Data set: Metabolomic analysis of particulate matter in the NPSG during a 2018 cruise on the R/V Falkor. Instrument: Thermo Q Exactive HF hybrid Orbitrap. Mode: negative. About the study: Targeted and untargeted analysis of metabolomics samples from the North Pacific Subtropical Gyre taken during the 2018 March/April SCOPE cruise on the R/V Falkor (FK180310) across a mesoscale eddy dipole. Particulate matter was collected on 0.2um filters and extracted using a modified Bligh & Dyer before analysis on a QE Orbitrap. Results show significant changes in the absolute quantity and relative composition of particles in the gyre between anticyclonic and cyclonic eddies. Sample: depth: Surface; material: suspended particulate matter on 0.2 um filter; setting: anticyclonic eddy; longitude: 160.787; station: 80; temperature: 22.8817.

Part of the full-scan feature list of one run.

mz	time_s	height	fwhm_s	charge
83.024	122	2.1e6	14	-
277.129	122	1.5e6	117	-
289.129	122	9.7e5	67	1
106.040	123	5.7e6	7	1
107.035	123	1.6e6	6	-
109.040	123	1.3e6	28	-
132.056	123	1.2e6	7	-
91.029	123	8.8e5	7	-
145.051	124	7.6e5	7	-
203.092	124	6.7e5	9	-
205.071	125	8.5e5	171	-
161.081	126	7.3e5	101	-
60.983	135	9.8e5	8	-
173.045	137	6.0e5	241	-
91.021	140	8.6e5	24	-
60.967	140	6.6e5	11	-
61.002	144	6.4e5	8	-
114.935	148	6.4e5	41	-
60.983	152	9.6e5	10	-
83.024	156	2.7e6	4	-
82.029	156	6.4e5	4	-
60.967	160	6.6e5	17	-
129.060	161	2.3e6	20	-
124.990	162	9.3e5	18	-
83.024	164	1.7e6	7	-
107.035	164	1.2e6	16	-
60.983	164	1.0e6	15	-
76.969	164	9.9e5	470	-
132.056	169	7.0e5	9	-
61.001	170	1.1e6	95	-
337.906	176	1.2e6	65	-
62.996	177	6.4e6	484	-
61.001	177	9.4e5	13	-
61.995	178	8.5e6	484	-
114.935	178	9.5e5	37	-
83.024	183	1.9e6	11	-
60.992	184	5.6e8	485	-
109.040	191	9.5e5	10	-
132.056	197	7.2e5	11	-
60.967	198	6.8e5	6	-
115.025	199	2.2e6	7	-
114.019	199	1.1e6	13	-
132.056	213	8.2e5	16	-
60.983	219	9.6e5	13	-
61.002	222	6.2e5	6	-
136.040	228	2.7e6	16	-
106.040	229	5.0e6	11	1
83.024	229	1.9e6	5	-
109.040	229	1.2e6	10	-
82.040	229	5.9e5	4	-
107.035	230	1.4e6	11	-
91.029	230	9.6e5	6	-
215.092	234	6.7e5	279	-
61.017	236	6.2e5	28	-
60.983	238	6.4e5	15	-
71.013	242	1.4e6	22	-
179.087	243	1.5e6	17	-
60.983	243	1.1e6	18	-
259.119	247	8.0e5	279	-
60.983	248	1.1e6	19	-
199.170	249	7.4e5	381	1
106.040	264	6.4e6	5	-
107.035	264	1.8e6	4	-
132.056	264	1.1e6	4	-
91.029	264	9.5e5	5	-
61.987	268	2.2e6	153	-
145.051	268	6.9e5	5	-
60.983	270	1.0e6	10	-
60.983	275	8.5e5	11	-
61.987	276	7.1e6	7	-
107.035	278	1.8e6	4	-
132.056	278	1.1e6	4	-
61.001	280	1.1e6	54	-
126.904	284	5.4e6	16	-
60.983	284	1.0e6	7	-
91.029	284	7.5e5	14	-
89.023	287	1.0e6	35	-
60.983	290	1.1e6	6	-
94.979	291	8.5e6	460	-
60.983	295	1.1e6	9	-
114.935	297	6.4e5	64	-
60.983	306	1.2e6	12	-
61.987	311	1.9e6	117	-
60.967	319	6.3e5	10	-
60.983	320	9.8e5	12	-
106.040	322	5.4e6	5	-
107.035	322	1.6e6	5	-
132.056	322	1.1e6	5	-
91.029	322	7.8e5	5	-
61.001	322	7.5e5	9	-
109.040	323	1.1e6	9	-
128.034	341	8.8e5	39	-
82.040	343	6.4e5	14	-
60.983	345	9.1e5	21	-
109.040	352	1.4e6	12	-
91.029	352	9.1e5	8	-
106.040	353	5.7e6	7	-
107.035	353	1.5e6	12	-
132.056	353	8.6e5	12	-
61.017	357	6.1e5	5	-
60.983	358	1.0e6	18	-
126.997	361	8.8e5	15	-
124.990	365	1.7e6	29	1
106.040	366	5.1e6	7	-
107.035	366	1.2e6	6	-
126.997	369	9.7e5	15	-
60.983	370	9.8e5	9	-
106.040	384	6.3e6	7	1
83.024	384	2.0e6	5	-
109.040	384	1.5e6	5	-
61.001	384	1.1e6	98	-
91.029	384	8.5e5	8	-
68.013	384	6.5e5	5	-
65.013	384	6.0e5	5	-
61.001	385	8.8e5	8	-
60.983	387	1.1e6	21	-
173.045	391	6.7e5	154	-
60.983	396	1.0e6	12	-
60.967	400	5.9e5	5	-
150.041	401	2.0e6	15	1
153.039	401	1.0e6	15	-
145.051	404	7.5e5	13	-
60.983	407	1.0e6	11	-
106.040	411	6.4e6	4	1
107.035	411	2.0e6	4	-
132.056	411	1.2e6	5	-
205.071	411	9.7e5	160	-
91.029	411	9.3e5	5	-
130.040	411	7.0e5	4	-
131.035	411	6.7e5	5	-
120.056	411	6.6e5	4	-
60.983	419	9.7e5	11	-
61.001	421	7.0e5	5	-
303.681	432	2.0e6	37	-
301.683	432	1.7e6	37	-
83.024	432	1.6e6	9	-
305.679	432	1.0e6	37	-
166.054	432	7.5e5	465	-
60.983	434	1.0e6	17	-
60.967	436	9.0e5	7	-
61.017	436	6.1e5	15	-
130.040	437	7.2e5	4	-
262.739	447	3.9e6	20	1
266.735	447	1.7e6	22	-
252.884	447	7.1e5	54	-
80.916	448	5.7e7	40	-
78.918	448	4.7e7	40	-
140.918	448	4.7e6	42	1
260.741	449	1.3e6	19	-
254.882	449	6.4e5	52	-
142.916	452	5.0e6	42	-
61.115	453	6.3e5	23	-
61.001	456	1.1e6	28	-
74.993	457	3.1e6	101	-
83.024	462	1.8e6	11	-
109.040	462	1.1e6	20	-
60.983	462	1.0e6	13	-
61.996	462	8.5e5	475	-
60.008	463	1.7e6	123	-
90.970	463	6.3e5	104	-
180.826	465	1.5e6	48	-
222.765	465	6.5e5	38	-
182.824	466	2.8e6	49	-
184.822	466	1.3e6	47	-
60.983	469	9.6e5	11	-
107.035	477	1.6e6	9	-
132.056	477	1.2e6	10	-
60.983	477	8.3e5	5	-
130.040	477	6.0e5	5	-
106.040	480	8.1e6	6	1
145.051	480	9.1e5	6	-
92.024	480	6.8e5	4	-
218.789	481	2.2e6	21	1
216.791	481	8.6e5	22	-
60.983	482	6.5e5	5	-
61.001	485	6.9e5	16	-
60.967	485	6.5e5	9	-
134.864	486	6.9e5	57	-
174.839	488	4.1e6	22	1
172.841	488	2.4e6	21	1
131.889	489	1.4e6	7	-
208.934	490	6.9e5	21	-
92.959	491	9.1e5	57	1
312.909	492	5.9e5	28	1
132.867	493	1.0e6	22	-
129.892	496	1.9e6	13	-
61.987	496	1.5e6	6	-
132.867	501	9.4e5	10	-
133.886	503	8.0e5	17	-
61.987	504	2.3e6	7	-
129.892	506	2.4e6	15	-
107.035	506	6.4e5	20	-
132.867	508	8.2e5	12	-
244.083	509	6.2e5	20	1
94.924	510	8.4e5	26	-
132.867	518	6.9e5	18	-
94.924	520	9.0e5	6	-
92.927	532	1.5e6	80	-
94.924	536	9.9e5	51	-
160.841	545	6.4e6	5	-
